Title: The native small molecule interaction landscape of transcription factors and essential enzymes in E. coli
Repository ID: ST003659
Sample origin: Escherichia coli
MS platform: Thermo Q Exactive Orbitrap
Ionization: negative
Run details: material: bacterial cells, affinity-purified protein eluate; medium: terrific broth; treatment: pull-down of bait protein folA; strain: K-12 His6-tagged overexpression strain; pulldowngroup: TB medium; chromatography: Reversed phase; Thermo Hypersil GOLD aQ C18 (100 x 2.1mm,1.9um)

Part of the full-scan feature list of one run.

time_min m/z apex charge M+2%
6.56 145.013 3.3e4 - -
6.58 250.144 1.1e5 - -
6.58 241.038 1.0e5 - -
6.58 262.976 9.6e4 - -
6.58 169.998 6.6e4 - -
6.58 341.233 4.6e4 - -
6.58 397.186 4.1e4 - -
6.58 177.094 4.0e4 - -
6.58 116.894 3.5e4 - -
6.58 181.068 2.4e4 - -
6.58 144.102 2.3e4 - -
6.58 158.089 2.2e4 - -
6.58 170.035 2.2e4 - -
6.60 344.979 1.1e5 - -
6.60 280.983 1.0e5 - -
6.60 147.019 6.8e4 - -
6.60 241.180 5.6e4 - -
6.60 151.987 3.5e4 - -
6.60 137.034 2.5e4 - -
6.60 257.175 2.2e4 - -
6.62 411.348 5.6e4 - -
6.62 162.913 2.5e4 - -
6.62 180.065 2.5e4 - -
6.62 198.149 2.4e4 - -
6.62 185.111 2.4e4 - -
6.62 122.966 2.2e4 - -
6.64 217.180 1.2e5 - -
6.64 301.038 3.9e4 - -
6.64 257.066 3.3e4 - -
6.64 195.029 2.2e4 - -
6.66 152.070 2.2e4 - -
6.68 325.238 4.7e4 - -
6.68 311.222 4.0e4 - -
6.68 235.133 3.0e4 - -
6.68 152.985 2.7e4 - -
6.70 313.238 1.7e5 - -
6.70 197.154 5.7e4 - -
6.70 227.985 3.3e4 - -
6.70 118.028 2.1e4 - -
6.73 163.075 1.3e5 - -
6.73 315.254 6.9e4 - -
6.73 187.112 6.7e4 - -
6.73 399.275 5.3e4 - -
6.73 133.065 4.5e4 - -
6.73 300.018 3.0e4 - -
6.73 179.034 2.9e4 - -
6.73 237.113 2.5e4 - -
6.73 269.175 2.3e4 - -
6.75 279.917 1.5e5 - -
6.75 167.850 6.7e4 - -
6.75 191.110 4.9e4 - -
6.75 380.032 4.2e4 - -
6.75 178.814 3.4e4 - -
6.75 358.993 2.7e4 - -
6.75 271.191 2.6e4 - -
6.77 394.975 4.2e4 - -
6.77 211.169 2.4e4 - -
6.79 248.079 5.8e4 - -
6.79 330.999 3.1e4 - -
6.79 225.025 3.0e4 - -
6.79 298.246 2.9e4 - -
6.79 121.031 2.5e4 - -
6.81 383.280 6.2e4 - -
6.81 203.110 2.7e4 - -
6.81 194.988 2.5e4 - -
6.83 327.254 5.8e4 - -
6.83 286.976 5.4e4 - -
6.83 453.394 5.2e4 - -
6.83 461.230 4.8e4 - -
6.83 139.002 3.4e4 - -
6.83 173.099 3.3e4 - -
6.83 123.080 2.9e4 - -
6.83 131.016 2.4e4 - -
6.85 447.134 1.5e5 - -
6.85 194.071 9.5e4 - -
6.85 177.040 8.6e4 - -
6.85 297.047 2.8e4 - -
6.87 150.008 5.7e4 - -
6.87 245.154 5.1e4 - -
6.87 325.165 3.8e4 - -
6.87 171.846 3.5e4 - -
6.87 235.097 3.4e4 - -
6.87 118.997 2.9e4 - -
6.87 186.040 2.6e4 - -
6.89 179.055 1.9e5 - -
6.89 555.259 1.0e5 - -
6.89 505.256 5.0e4 - -
6.89 371.280 3.7e4 - -
6.89 270.215 3.6e4 - -
6.89 224.027 3.4e4 - -
6.89 311.259 3.3e4 - -
6.89 315.181 3.1e4 - -
6.91 368.976 1.9e5 - -
6.91 277.144 1.6e5 - -
6.91 444.972 1.6e5 - -
6.91 350.896 1.4e5 - -
6.91 348.899 1.3e5 - -
6.91 161.099 8.5e4 - -
6.91 284.974 3.1e4 - -
6.91 127.002 2.8e4 - -
